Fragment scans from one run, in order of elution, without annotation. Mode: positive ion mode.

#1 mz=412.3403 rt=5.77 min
113.072|59
159.076|399
219.210|57
237.223|162
245.134|39
351.297|83
369.317|46
395.290|999
396.292|190
412.338|74

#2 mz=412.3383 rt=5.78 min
109.100|123
113.071|126
159.077|394
195.134|120
219.211|144
269.173|105
395.290|999
396.292|379
397.293|150
412.344|141

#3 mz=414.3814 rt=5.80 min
114.075|171
159.076|225
219.214|251
237.221|127
295.263|468
296.268|214
351.297|105
395.291|999
396.294|203
397.299|120

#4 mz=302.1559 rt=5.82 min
105.032|161
145.061|33
155.185|33
163.075|999
164.078|125
171.134|40
238.224|40
260.249|33
262.151|33
285.278|45

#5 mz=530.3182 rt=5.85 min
147.117|68
203.180|82
244.064|77
269.225|45
389.267|999
390.273|452
391.277|51
511.383|79
528.266|63
528.404|82

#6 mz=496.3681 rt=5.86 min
104.107|999
125.000|648
154.945|127
161.141|151
184.074|496
203.176|151
245.156|145
281.117|127
317.197|127
478.333|309

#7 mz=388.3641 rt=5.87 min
110.067|126
132.102|999
227.056|121
254.248|132
259.067|132
261.231|138
283.258|735
297.160|161
305.054|121
313.170|149

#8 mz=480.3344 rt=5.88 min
133.090|64
154.930|70
156.979|62
281.242|129
282.255|75
301.187|67
339.288|999
340.292|340
381.773|67
400.343|75

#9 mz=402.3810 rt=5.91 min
105.030|27
111.118|35
143.071|27
181.072|24
185.123|27
221.154|24
283.263|999
284.265|184
341.246|42
400.194|26

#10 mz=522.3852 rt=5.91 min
98.987|63
124.999|204
177.112|80
184.073|999
185.075|49
229.128|52
339.292|424
340.295|177
520.331|192
520.820|101

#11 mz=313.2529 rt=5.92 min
105.034|631
116.070|342
149.060|999
150.060|263
161.136|276
167.073|289
175.105|316
255.236|565
261.231|276
284.159|329

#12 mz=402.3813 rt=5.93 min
283.264|999
284.267|141
285.266|32

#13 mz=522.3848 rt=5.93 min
124.999|224
184.073|999
199.123|58
269.705|58
339.290|987
340.293|197
405.661|62
447.226|68
504.346|73
520.324|155

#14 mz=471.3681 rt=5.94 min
243.147|171
384.228|234
384.739|224
392.750|185
462.827|999
463.328|478
463.820|175
465.307|409
465.805|180
468.355|288

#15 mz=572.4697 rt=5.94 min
133.086|169
177.113|141
221.139|106
229.218|193
273.243|147
313.275|303
415.254|130
555.411|999
556.415|330
557.418|132

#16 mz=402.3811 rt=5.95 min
133.086|19
163.074|28
177.111|20
231.147|16
243.162|13
283.263|999
284.267|216
285.268|57
318.197|21
338.272|14

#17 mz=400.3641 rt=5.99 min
95.086|164
111.112|150
112.074|271
131.088|214
151.114|171
175.106|549
176.111|200
207.110|164
283.262|999
284.269|300

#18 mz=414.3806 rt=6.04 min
132.103|999
175.107|999
176.110|616
196.096|483
226.103|849
319.190|416
394.319|466
411.324|716
412.335|483
412.350|533

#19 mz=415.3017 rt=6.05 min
115.087|388
119.086|513
132.099|444
138.997|333
157.099|375
176.112|347
309.278|999
377.014|361
398.291|347
412.334|472

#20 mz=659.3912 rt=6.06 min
163.073|76
173.132|73
213.127|73
319.180|79
355.226|98
365.135|999
366.140|189
367.151|113
436.324|86
475.350|86

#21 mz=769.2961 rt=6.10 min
106.034|130
117.092|94
135.081|94
163.075|271
178.994|98
365.126|134
427.107|999
428.119|156
445.117|275
767.517|116

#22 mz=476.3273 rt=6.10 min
107.050|73
135.081|306
136.085|87
191.107|999
192.110|200
253.146|68
309.207|268
310.213|82
324.169|76
459.270|138

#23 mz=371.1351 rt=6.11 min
105.033|876
106.035|116
163.076|999
221.015|78
272.002|87
295.044|81
309.099|123
311.044|81
313.069|74
353.270|188

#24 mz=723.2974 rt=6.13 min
130.046|21
200.114|22
363.226|22
380.116|24
381.109|999
382.113|296
383.111|172
384.110|36
384.277|39
533.306|27

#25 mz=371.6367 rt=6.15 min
105.032|787
163.075|999
191.000|96
295.046|158
310.088|143
312.097|108
318.028|93
341.030|127
369.352|120
370.114|520

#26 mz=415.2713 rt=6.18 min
159.076|304
173.094|91
191.106|999
192.112|111
239.234|83
240.241|89
265.178|270
297.279|85
397.302|287
398.311|147

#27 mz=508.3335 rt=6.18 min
111.076|53
142.026|60
194.102|58
207.110|55
227.200|60
308.296|62
367.284|999
368.288|422
449.790|104
457.369|65

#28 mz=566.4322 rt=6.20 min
147.115|342
193.123|316
212.141|421
278.161|355
328.715|395
337.116|302
557.889|999
558.396|868
563.358|789
564.372|395

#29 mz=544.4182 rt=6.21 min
133.087|343
289.168|333
502.805|454
535.875|999
536.373|515
536.888|424
537.376|343
538.353|393
541.311|646
542.425|595

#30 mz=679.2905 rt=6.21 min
151.079|51
227.199|77
262.132|49
290.183|53
337.102|228
337.204|73
338.109|51
365.134|999
366.137|183
677.367|55

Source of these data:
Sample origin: Homo sapiens
Mass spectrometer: maXis
Study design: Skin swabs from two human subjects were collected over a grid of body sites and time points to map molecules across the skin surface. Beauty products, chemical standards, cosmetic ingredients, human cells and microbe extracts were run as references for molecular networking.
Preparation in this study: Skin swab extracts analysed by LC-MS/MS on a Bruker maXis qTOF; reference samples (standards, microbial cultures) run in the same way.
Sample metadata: material: skin swab
Project: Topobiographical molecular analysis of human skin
